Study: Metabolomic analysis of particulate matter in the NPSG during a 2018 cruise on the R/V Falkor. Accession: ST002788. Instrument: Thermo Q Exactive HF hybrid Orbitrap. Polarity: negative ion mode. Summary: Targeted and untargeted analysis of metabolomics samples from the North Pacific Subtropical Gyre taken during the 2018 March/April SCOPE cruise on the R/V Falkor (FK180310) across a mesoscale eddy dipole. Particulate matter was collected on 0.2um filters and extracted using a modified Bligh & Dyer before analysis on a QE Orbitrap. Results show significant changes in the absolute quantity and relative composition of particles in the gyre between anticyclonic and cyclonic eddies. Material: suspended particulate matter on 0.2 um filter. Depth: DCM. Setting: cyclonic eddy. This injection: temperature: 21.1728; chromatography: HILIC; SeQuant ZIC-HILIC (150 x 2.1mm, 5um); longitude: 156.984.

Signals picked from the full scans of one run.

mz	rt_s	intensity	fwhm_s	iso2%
113.035	899	1.5e5	16	-
191.056	899	1.3e5	35	-
139.050	899	1.2e5	6	-
120.019	899	9.7e4	6	-
243.124	899	8.6e4	14	-
98.035	899	7.9e4	8	-
82.029	900	6.8e5	10	-
92.024	900	6.2e5	9	-
136.051	900	6.0e5	9	-
82.040	900	4.2e5	5	-
157.051	900	3.9e5	6	-
150.066	900	3.7e5	8	-
124.051	900	2.8e5	6	-
111.055	900	2.3e5	13	-
121.040	900	2.3e5	8	-
137.035	900	2.1e5	7	-
97.040	900	2.1e5	14	-
111.019	900	2.0e5	8	-
96.008	900	1.6e5	8	-
135.055	900	1.4e5	20	-
178.062	900	1.1e5	6	-
148.051	901	6.2e5	6	-
122.035	901	6.0e5	6	-
134.035	901	4.8e5	6	-
123.055	901	3.9e5	8	-
107.024	901	3.3e5	7	-
108.019	901	2.8e5	6	-
138.066	901	2.5e5	17	-
149.046	901	2.4e5	6	-
94.913	901	2.2e5	11	-
166.062	901	1.7e5	15	-
114.019	901	1.7e5	23	-
61.010	901	1.4e5	14	-
138.030	901	1.4e5	5	-
134.071	901	1.2e5	7	-
165.077	901	1.2e5	14	-
108.056	901	1.1e5	6	-
160.062	901	1.0e5	4	-
151.051	901	9.5e4	7	-
76.987	901	9.0e4	7	-
188.057	901	8.9e4	7	-
110.035	902	3.8e5	6	-
125.035	902	2.7e5	10	-
164.046	902	2.1e5	7	-
173.082	902	2.0e5	14	-
60.957	902	2.0e5	8	-
123.019	902	1.5e5	8	-
94.029	902	1.4e5	6	-
152.046	902	1.3e5	7	-
127.050	902	9.4e4	10	-
277.130	903	2.0e5	99	-
60.974	903	1.4e5	19	-
61.998	904	1.5e5	6	-
78.918	905	6.0e5	6	-
80.916	905	5.6e5	4	-
156.942	905	5.3e5	4	-
206.952	905	1.6e5	12	-
213.149	905	1.4e5	5	-
157.015	907	9.0e4	6	-
289.130	908	1.2e5	38	-
171.067	909	6.2e5	5	-
159.067	909	6.1e5	6	-
90.009	909	5.7e5	7	-
162.067	909	4.4e5	5	-
147.067	909	3.9e5	8	-
189.078	909	3.9e5	15	-
172.062	909	3.8e5	6	-
198.078	909	3.7e5	5	-
93.008	909	3.6e5	9	-
146.071	909	3.5e5	5	-
187.062	909	3.4e5	6	-
119.024	909	3.4e5	7	-
160.051	909	3.3e5	6	-
161.046	909	3.0e5	5	-
144.056	909	3.0e5	8	-
216.089	909	2.4e5	18	-
202.073	909	2.3e5	8	-
116.024	909	2.2e5	8	-
190.073	909	1.7e5	14	-
133.059	909	1.2e5	16	-
108.056	909	1.1e5	6	-
110.024	909	9.8e4	6	-
171.138	910	9.0e4	18	-
121.028	910	1.9e5	11	-
105.959	910	1.4e5	42	-
61.036	911	1.8e5	60	-
96.056	911	1.0e5	7	-
273.135	911	7.8e4	9	-
129.091	913	1.6e5	128	-
227.344	913	1.6e5	18	-
234.923	913	9.0e4	21	-
97.065	913	7.6e4	5	-
191.056	915	1.3e5	11	-
92.959	915	9.1e4	9	-
103.039	916	1.1e5	10	-
227.340	917	1.6e5	13	-
143.070	917	1.2e5	31	-
64.000	917	1.2e5	8	-
101.035	918	1.7e5	61	-
60.870	920	6.4e5	14	-
